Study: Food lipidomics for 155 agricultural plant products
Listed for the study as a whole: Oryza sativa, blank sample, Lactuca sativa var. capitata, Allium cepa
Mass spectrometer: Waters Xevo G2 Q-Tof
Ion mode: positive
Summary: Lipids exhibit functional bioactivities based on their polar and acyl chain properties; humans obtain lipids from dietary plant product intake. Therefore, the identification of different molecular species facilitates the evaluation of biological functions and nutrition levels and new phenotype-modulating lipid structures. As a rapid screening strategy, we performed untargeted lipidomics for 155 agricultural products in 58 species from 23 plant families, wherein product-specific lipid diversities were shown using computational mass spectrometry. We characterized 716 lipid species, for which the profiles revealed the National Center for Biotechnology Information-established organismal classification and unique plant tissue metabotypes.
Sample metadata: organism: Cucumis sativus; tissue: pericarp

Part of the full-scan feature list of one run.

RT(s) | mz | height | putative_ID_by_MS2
258 | 577.517 | 7.7e3 |
258 | 746.573 | 4.9e3 |
258 | 1519.091 | 2.3e3 |
258 | 924.521 | 1.9e3 |
260 | 630.507 | 1.8e5 | DG 36:6, C39H64O5 [M+NH4]+
260 | 768.571 | 1.0e5 | PG 34:0, C40H79O10P [M+NH4]+
260 | 751.546 | 5.5e4 | C40H80O10P+
260 | 936.660 | 3.1e4 |
260 | 613.481 | 1.7e4 |
260 | 1536.131 | 3.8e3 |
260 | 335.259 | 3.2e3 |
260 | 1520.116 | 2.8e3 |
260 | 747.553 | 1.8e3 |
262 | 784.582 | 3.8e5 |
262 | 430.378 | 6.6e4 |
262 | 742.536 | 5.6e4 | PE 36:3, C41H76NO8P [M+H]+
262 | 431.384 | 3.2e4 |
262 | 429.371 | 3.2e4 |
262 | 551.424 | 4.5e3 |
262 | 1527.121 | 3.0e3 |
262 | 1543.148 | 2.5e3 |
262 | 745.545 | 2.0e3 |
262 | 814.557 | 1.9e3 |
264 | 772.587 | 6.5e4 |
264 | 734.567 | 2.4e4 |
264 | 732.551 | 1.6e4 |
264 | 595.470 | 6.0e3 |
264 | 842.636 | 4.7e3 |
264 | 1500.113 | 3.4e3 |
264 | 603.534 | 3.0e3 |
264 | 445.368 | 1.9e3 |
264 | 337.268 | 1.7e3 |
266 | 810.601 | 1.8e4 |
268 | 962.676 | 2.2e4 |
268 | 718.537 | 1.9e4 | PE 34:1, C39H76NO8P [M+H]+
270 | 907.521 | 5.8e5 |
270 | 906.514 | 1.1e4 |
270 | 569.434 | 4.5e3 |
270 | 921.500 | 1.6e3 |
272 | 761.588 | 3.0e4 |
274 | 632.524 | 2.0e5 | DG 36:5, C39H66O5 [M+NH4]+
274 | 798.608 | 7.0e4 |
274 | 674.567 | 7.0e3 |
274 | 673.547 | 5.2e3 |
274 | 620.531 | 3.1e3 |
276 | 744.552 | 5.4e4 |
276 | 615.498 | 1.8e4 |
276 | 427.393 | 1.6e4 |
276 | 708.553 | 7.5e3 |
276 | 637.481 | 3.8e3 |
276 | 988.700 | 3.5e3 |
276 | 580.539 | 2.3e3 |
276 | 967.545 | 1.8e3 |
276 | 409.381 | 1.7e3 |
278 | 786.599 | 2.5e5 | C44H85NO8P+
278 | 597.486 | 9.3e3 |
278 | 781.551 | 3.4e3 |
278 | 845.659 | 1.6e3 |
281 | 808.583 | 3.7e3 |
283 | 774.604 | 3.3e3 |
284 | 964.695 | 4.9e3 |
285 | 907.522 | 1.9e4 |
285 | 776.615 | 8.4e3 |
285 | 905.578 | 1.9e3 |
288 | 608.524 | 2.2e5 |
288 | 650.569 | 1.2e4 |
288 | 770.568 | 1.1e4 |
288 | 313.274 | 7.9e3 |
288 | 622.538 | 4.8e3 |
290 | 591.497 | 2.6e4 |
290 | 816.655 | 1.8e4 |
290 | 800.623 | 9.5e3 |
290 | 613.480 | 9.1e3 |
290 | 649.551 | 5.4e3 |
290 | 629.453 | 2.2e3 |
290 | 678.573 | 1.9e3 |
292 | 634.539 | 6.1e4 |
292 | 573.487 | 2.2e4 |
292 | 812.614 | 1.8e4 | PC 38:3, C46H86NO8P [M+H]+
292 | 842.589 | 5.9e3 |
292 | 617.510 | 4.7e3 |
292 | 409.383 | 4.6e3 |
292 | 676.581 | 3.4e3 |
292 | 639.493 | 2.7e3 |
294 | 746.562 | 1.8e3 |
296 | 451.359 | 8.1e3 |
296 | 600.505 | 2.3e3 |
298 | 891.522 | 3.2e4 |
298 | 890.517 | 7.4e3 |
298 | 843.592 | 3.8e3 |
299 | 789.616 | 7.5e3 |
299 | 798.641 | 4.5e3 |
300 | 903.556 | 1.6e3 |
300 | 998.717 | 2.6e3 |
301 | 622.545 | 1.9e3 |
302 | 429.371 | 1.0e4 |
302 | 391.284 | 1.9e3 |
302 | 409.381 | 1.7e3 |
304 | 663.451 | 4.5e4 | C42H64O4P+
304 | 772.583 | 1.3e4 |
